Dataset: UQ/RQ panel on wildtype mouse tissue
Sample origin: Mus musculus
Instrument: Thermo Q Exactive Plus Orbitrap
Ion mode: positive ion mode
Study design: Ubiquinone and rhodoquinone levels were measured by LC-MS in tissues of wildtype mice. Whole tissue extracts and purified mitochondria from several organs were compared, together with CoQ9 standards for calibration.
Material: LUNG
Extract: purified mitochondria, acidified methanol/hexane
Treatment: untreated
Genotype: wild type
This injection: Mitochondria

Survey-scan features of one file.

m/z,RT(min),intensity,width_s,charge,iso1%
950.787,4.78,2.8e4,3,-,-
851.735,4.78,2.6e4,6,-,-
985.747,4.78,2.5e4,4,-,-
971.756,4.78,2.3e4,5,-,-
823.720,4.78,2.2e4,6,-,-
966.751,4.78,2.1e4,2,-,-
961.770,4.78,2.0e4,5,-,-
818.470,4.78,2.0e4,49,-,-
840.697,4.79,4.7e4,6,-,-
843.695,4.79,4.7e4,22,-,-
689.519,4.79,4.6e4,5,-,-
908.724,4.79,4.6e4,7,-,-
716.638,4.79,4.5e4,4,-,-
806.732,4.79,4.5e4,6,-,-
791.535,4.79,4.4e4,3,-,-
850.756,4.79,4.4e4,4,-,-
927.750,4.79,4.4e4,5,-,-
926.755,4.79,4.4e4,6,-,-
871.721,4.79,4.3e4,18,1,84
686.552,4.79,4.2e4,7,1,59
778.706,4.79,4.2e4,8,-,-
754.640,4.79,4.1e4,6,-,-
870.726,4.79,4.1e4,3,-,-
635.455,4.79,4.0e4,7,-,-
918.751,4.79,4.0e4,4,-,-
798.686,4.79,3.9e4,4,-,-
820.720,4.79,3.8e4,5,-,-
640.593,4.79,3.8e4,4,-,-
898.759,4.79,3.7e4,13,-,-
720.660,4.79,3.7e4,6,-,-
868.717,4.79,3.6e4,12,-,-
633.483,4.79,3.6e4,3,-,-
955.755,4.79,3.5e4,9,-,-
630.495,4.79,3.4e4,3,-,-
826.693,4.79,3.3e4,7,-,-
774.679,4.79,3.3e4,4,-,-
953.764,4.79,3.2e4,9,-,-
725.624,4.79,3.2e4,4,-,-
903.737,4.79,3.2e4,5,-,-
957.739,4.79,3.0e4,7,1,84
839.715,4.79,2.8e4,6,-,-
811.688,4.79,2.7e4,5,-,-
749.544,4.79,2.5e4,9,-,-
971.747,4.79,2.4e4,5,-,-
890.773,4.79,2.4e4,3,-,-
970.749,4.79,2.3e4,7,-,-
665.595,4.79,2.3e4,4,-,-
990.709,4.79,2.1e4,6,-,-
875.736,4.79,1.9e4,4,-,-
719.541,4.79,1.8e4,3,-,-
636.995,4.79,1.7e4,4,-,-
637.384,4.79,1.3e4,10,-,-
659.495,4.80,4.7e4,4,-,-
928.763,4.80,4.5e4,12,1,83
858.677,4.80,4.1e4,26,1,83
780.707,4.80,3.9e4,4,-,-
797.674,4.80,3.6e4,7,-,-
727.614,4.80,3.6e4,8,-,-
856.689,4.80,3.5e4,7,-,-
830.672,4.80,3.2e4,7,-,-
652.617,4.80,3.1e4,8,1,55
854.715,4.80,3.1e4,9,-,-
768.655,4.80,3.1e4,14,-,-
693.662,4.80,2.8e4,4,-,-
623.993,4.80,2.6e4,3,-,-
881.747,4.80,2.5e4,4,-,-
688.525,4.80,2.3e4,2,-,-
689.626,4.80,2.0e4,6,-,-
707.642,4.80,1.9e4,4,-,-
986.778,4.80,1.5e4,4,-,-
685.566,4.81,4.5e4,2,-,-
962.806,4.81,4.5e4,4,-,-
621.435,4.81,4.3e4,7,-,-
682.613,4.81,3.9e4,6,-,-
776.561,4.81,3.9e4,10,-,-
967.775,4.81,3.8e4,3,1,72
927.733,4.81,3.8e4,9,-,-
847.611,4.81,2.9e4,9,-,-
712.526,4.81,2.4e4,5,-,-
798.472,4.81,1.8e4,4,-,-
781.585,4.81,1.7e4,7,-,-
818.589,4.81,1.3e4,5,-,-
704.526,4.82,4.6e4,4,-,-
716.543,4.82,4.3e4,10,-,-
834.599,4.82,3.9e4,7,-,-
886.721,4.82,3.1e4,13,-,-
688.632,4.82,3.0e4,2,-,-
844.699,4.82,3.0e4,19,-,-
701.537,4.82,2.9e4,6,-,-
696.652,4.82,2.7e4,6,-,-
864.753,4.82,2.7e4,7,-,-
726.595,4.82,2.6e4,7,-,-
608.592,4.82,1.8e4,5,-,-
748.537,4.83,3.3e4,10,-,-
687.581,4.83,3.2e4,2,-,-
702.536,4.83,3.1e4,7,-,-
772.624,4.83,3.1e4,8,-,-
874.758,4.83,2.5e4,5,-,-
807.715,4.83,2.5e4,4,-,-
853.706,4.83,2.2e4,3,-,-
831.671,4.83,2.2e4,4,-,-
837.563,4.84,4.9e4,7,-,-
740.644,4.84,4.2e4,7,1,75
643.592,4.84,4.0e4,4,-,-
672.512,4.84,3.9e4,18,-,-
697.518,4.84,3.6e4,3,-,-
710.647,4.84,3.4e4,4,-,-
715.630,4.84,3.2e4,20,-,-
719.530,4.84,3.1e4,7,-,-
810.536,4.84,2.8e4,6,-,-
696.639,4.84,2.7e4,7,-,-
670.511,4.84,2.5e4,8,-,-
900.729,4.84,2.4e4,3,-,-
662.608,4.84,1.9e4,6,-,-
711.636,4.84,1.8e4,7,-,-
739.647,4.85,3.5e4,7,-,-
777.575,4.85,2.6e4,17,-,-
724.513,4.85,2.5e4,7,-,-
651.555,4.85,1.7e4,4,-,-
707.655,4.85,1.7e4,8,-,-
747.553,4.85,1.4e4,4,-,-
892.689,4.86,4.5e4,4,-,-
659.475,4.86,4.4e4,4,-,-
730.653,4.86,3.6e4,5,-,-
811.553,4.86,3.5e4,6,-,-
660.493,4.86,3.4e4,21,1,56
753.518,4.86,3.4e4,4,-,-
774.556,4.86,3.2e4,3,-,-
977.777,4.86,2.2e4,3,-,-
865.640,4.86,2.2e4,5,-,-
806.399,4.86,1.5e4,4,-,-
717.548,4.87,4.4e4,13,-,-
713.633,4.87,3.5e4,5,-,-
815.652,4.87,3.2e4,4,-,-
664.692,4.87,3.1e4,4,-,-
663.756,4.87,2.9e4,5,-,-
648.443,4.87,2.3e4,7,-,-
684.501,4.87,2.1e4,2,-,-
810.692,4.87,2.1e4,7,-,-
609.403,4.87,1.6e4,4,-,-
632.986,4.87,1.3e4,9,-,-
762.685,4.88,4.8e4,7,1,67
664.271,4.88,3.7e4,4,-,-
712.616,4.88,3.6e4,6,-,-
613.622,4.89,4.7e4,7,-,-
804.712,4.89,4.0e4,4,-,-
703.548,4.89,3.9e4,4,-,-
789.620,4.89,3.9e4,3,-,-
937.738,4.89,3.0e4,7,-,-
782.682,4.89,1.9e4,4,-,-
746.545,4.89,1.8e4,4,-,-
767.532,4.89,1.8e4,8,-,-
606.585,4.90,4.8e4,6,-,-
964.813,4.90,3.1e4,7,1,71
946.727,4.90,2.3e4,7,1,87
734.556,4.90,2.1e4,7,-,-
728.605,4.91,2.3e4,5,-,-
699.602,4.91,2.2e4,7,-,-
812.535,4.91,1.8e4,2,-,-
622.620,4.92,3.7e4,6,-,-
607.520,4.92,3.0e4,2,-,-
912.727,4.92,2.7e4,5,-,-
741.638,4.92,2.3e4,2,-,-
643.496,4.93,2.9e4,4,-,-
671.604,4.94,4.6e4,7,-,-
687.627,4.94,3.3e4,7,1,54
682.620,4.94,2.4e4,4,-,-
816.664,4.94,2.3e4,10,-,-
864.268,4.94,1.9e4,2,-,-
774.258,4.94,1.8e4,2,-,-
811.691,4.94,1.5e4,4,-,-
641.503,4.95,3.9e4,4,-,-
757.608,4.95,3.5e4,4,-,-
783.615,4.95,3.2e4,4,-,-
792.580,4.95,3.1e4,3,-,-
841.702,4.95,3.1e4,5,-,-
657.594,4.95,2.9e4,12,-,-
926.749,4.95,2.3e4,4,-,-
892.673,4.95,2.2e4,3,-,-
747.565,4.95,2.0e4,6,-,-
891.683,4.95,2.0e4,5,-,-
853.721,4.95,1.9e4,7,-,-
670.521,4.95,1.5e4,8,-,-
718.667,4.96,5.1e4,5,1,68
920.758,4.96,5.0e4,4,-,-
921.746,4.96,4.9e4,6,1,93
752.659,4.96,4.0e4,6,-,-
789.608,4.96,3.9e4,4,-,-
648.471,4.96,3.6e4,4,-,-
812.698,4.96,3.1e4,8,-,-
770.657,4.96,2.8e4,6,-,-
888.658,4.96,2.7e4,4,-,-
729.630,4.96,2.7e4,9,-,-
667.634,4.96,2.5e4,8,-,-
716.551,4.96,2.3e4,9,-,-
685.554,4.96,2.3e4,2,-,-
719.545,4.96,1.8e4,7,-,-
866.743,4.96,1.8e4,7,-,-
669.615,4.96,1.8e4,7,-,-
760.683,4.96,1.6e4,4,-,-
